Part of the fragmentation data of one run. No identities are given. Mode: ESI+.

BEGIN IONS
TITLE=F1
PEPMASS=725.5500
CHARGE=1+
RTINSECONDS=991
541.5385 5
664.8441 13
665.6183 100
666.4789 47
END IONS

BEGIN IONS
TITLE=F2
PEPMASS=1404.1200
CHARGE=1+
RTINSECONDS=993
701.5941 60
702.5565 100
703.6544 51
884.5830 36
885.6556 72
886.7090 41
END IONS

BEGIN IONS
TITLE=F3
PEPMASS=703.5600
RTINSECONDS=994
184.0798 100
185.0580 30
186.0814 12
685.5978 16
END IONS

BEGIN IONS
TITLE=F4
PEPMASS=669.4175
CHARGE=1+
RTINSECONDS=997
255.1747 3
289.1162 6
366.3744 5
383.4214 5
413.2531 5
481.3989 4
545.4982 6
565.1606 5
609.3489 5
611.4161 100
612.2057 8
651.4088 11
653.3597 5
END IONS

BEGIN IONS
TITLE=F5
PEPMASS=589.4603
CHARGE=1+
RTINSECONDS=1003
319.3786 6
445.4848 3
500.4433 4
515.6534 4
531.4311 100
570.5594 3
571.5776 17
580.9933 4
END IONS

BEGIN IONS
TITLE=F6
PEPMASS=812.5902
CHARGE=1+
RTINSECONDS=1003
104.1078 4
121.1013 5
146.9819 20
162.9558 9
184.0732 100
185.0766 5
547.4705 7
569.4514 15
627.5347 31
629.5113 13
651.9512 4
693.4394 9
705.1658 4
752.5154 8
END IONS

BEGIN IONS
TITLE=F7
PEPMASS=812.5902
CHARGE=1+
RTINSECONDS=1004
183.9950 4
626.5162 3
627.4929 52
629.4963 4
727.5583 5
752.4823 21
753.4229 42
754.4919 100
780.5089 10
END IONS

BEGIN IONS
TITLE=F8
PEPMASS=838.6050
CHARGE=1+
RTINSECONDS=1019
146.9817 57
184.0726 10
247.8098 4
368.3121 4
412.1341 4
548.4753 29
569.4532 15
570.4573 100
609.3887 4
653.5488 7
693.4460 7
694.4498 68
696.6116 4
753.5239 51
END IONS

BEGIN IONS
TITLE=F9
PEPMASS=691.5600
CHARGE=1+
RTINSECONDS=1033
124.9997 3
184.0732 100
185.0769 28
186.0777 12
END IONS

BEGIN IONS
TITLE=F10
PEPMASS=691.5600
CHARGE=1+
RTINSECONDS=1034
184.0686 100
185.0643 32
186.0453 13
673.6244 14
END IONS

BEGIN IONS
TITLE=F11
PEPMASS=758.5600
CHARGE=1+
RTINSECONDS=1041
184.1020 100
185.1090 28
186.1053 12
END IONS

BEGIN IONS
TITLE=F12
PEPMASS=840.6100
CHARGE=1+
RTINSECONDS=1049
184.0827 7
603.4909 16
627.5566 19
644.8590 4
654.6602 3
655.5214 20
657.5655 3
712.6992 5
780.5160 15
781.5722 39
782.5511 100
796.9730 7
802.5787 29
803.4948 14
END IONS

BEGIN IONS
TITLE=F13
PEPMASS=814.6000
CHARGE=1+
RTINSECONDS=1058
627.5035 13
628.5627 19
629.5212 100
673.6002 4
756.5269 44
END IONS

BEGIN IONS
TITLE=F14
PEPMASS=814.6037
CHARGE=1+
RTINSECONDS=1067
627.5238 9
628.5429 18
629.5105 90
673.4877 8
756.5151 100
END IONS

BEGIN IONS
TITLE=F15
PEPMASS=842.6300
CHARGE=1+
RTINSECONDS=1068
464.3217 5
502.3869 4
600.3761 7
680.6284 6
745.3655 5
757.6669 5
771.4280 7
783.1401 6
783.7485 19
784.7023 89
802.6188 5
804.5604 100
805.6260 33
806.3905 4
END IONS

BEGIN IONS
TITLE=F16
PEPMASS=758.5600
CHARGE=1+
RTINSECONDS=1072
124.9998 4
184.0733 100
185.0770 24
186.0777 10
END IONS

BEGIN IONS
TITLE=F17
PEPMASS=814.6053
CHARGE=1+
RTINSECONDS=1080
105.0696 4
121.1010 3
133.1008 3
184.0732 100
341.3045 9
342.3083 11
343.3118 5
629.5430 23
673.5156 6
END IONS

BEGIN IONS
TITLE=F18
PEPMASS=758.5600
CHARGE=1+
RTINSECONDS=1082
184.0561 100
185.0597 26
186.0410 10
END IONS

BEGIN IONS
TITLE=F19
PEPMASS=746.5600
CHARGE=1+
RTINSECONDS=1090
184.0042 100
185.0056 26
186.0080 9
622.4723 12
END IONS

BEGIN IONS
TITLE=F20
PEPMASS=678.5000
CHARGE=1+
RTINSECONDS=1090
95.0853 4
109.1011 5
184.0731 4
209.1898 4
210.1934 4
535.4717 12
536.4753 13
537.4782 100
END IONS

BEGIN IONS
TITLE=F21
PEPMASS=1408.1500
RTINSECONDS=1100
703.5833 93
704.5612 100
705.5454 20
717.5576 3
718.5909 5
886.0648 7
886.7122 57
887.6407 88
888.6306 20
END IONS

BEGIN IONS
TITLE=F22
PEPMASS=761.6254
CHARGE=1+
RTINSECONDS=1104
184.0820 87
184.7830 29
375.3226 15
479.5806 10
526.5448 20
550.9631 9
599.5073 14
609.9436 11
634.3710 63
703.7870 100
720.6620 9
729.4071 10
732.8966 47
743.6322 18
END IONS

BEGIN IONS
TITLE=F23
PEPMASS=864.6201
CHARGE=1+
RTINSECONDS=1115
679.7239 5
732.5737 22
733.5877 100
804.6254 3
806.5737 75
846.5576 12
END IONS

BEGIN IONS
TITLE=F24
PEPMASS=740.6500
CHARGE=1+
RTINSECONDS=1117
184.0499 100
185.0487 26
186.0475 11
599.5663 4
722.7592 14
END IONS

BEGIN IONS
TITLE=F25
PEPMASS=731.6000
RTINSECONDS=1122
184.0732 100
185.0769 26
186.0778 10
END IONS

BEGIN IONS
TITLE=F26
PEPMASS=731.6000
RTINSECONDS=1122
184.0081 100
185.0133 24
186.0354 12
682.1679 10
713.6739 17
END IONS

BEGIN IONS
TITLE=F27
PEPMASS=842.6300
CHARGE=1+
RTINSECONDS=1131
657.5999 9
782.7443 3
783.6885 16
784.6282 100
804.6940 18
END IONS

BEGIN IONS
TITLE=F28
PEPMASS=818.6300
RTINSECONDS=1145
184.0987 10
677.6285 4
759.6983 12
760.6317 100
780.6398 13
781.7980 3
END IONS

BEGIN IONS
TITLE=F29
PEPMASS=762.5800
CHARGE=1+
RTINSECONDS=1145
124.9998 3
184.0732 100
185.0769 46
186.0777 49
187.0812 11
END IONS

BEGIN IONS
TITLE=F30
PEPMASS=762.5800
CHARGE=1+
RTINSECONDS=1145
184.0279 100
185.0194 53
186.0245 63
187.0120 16
188.0710 3
END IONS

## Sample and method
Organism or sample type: Homo sapiens
Acquired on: LTQ Velos ETD
Sample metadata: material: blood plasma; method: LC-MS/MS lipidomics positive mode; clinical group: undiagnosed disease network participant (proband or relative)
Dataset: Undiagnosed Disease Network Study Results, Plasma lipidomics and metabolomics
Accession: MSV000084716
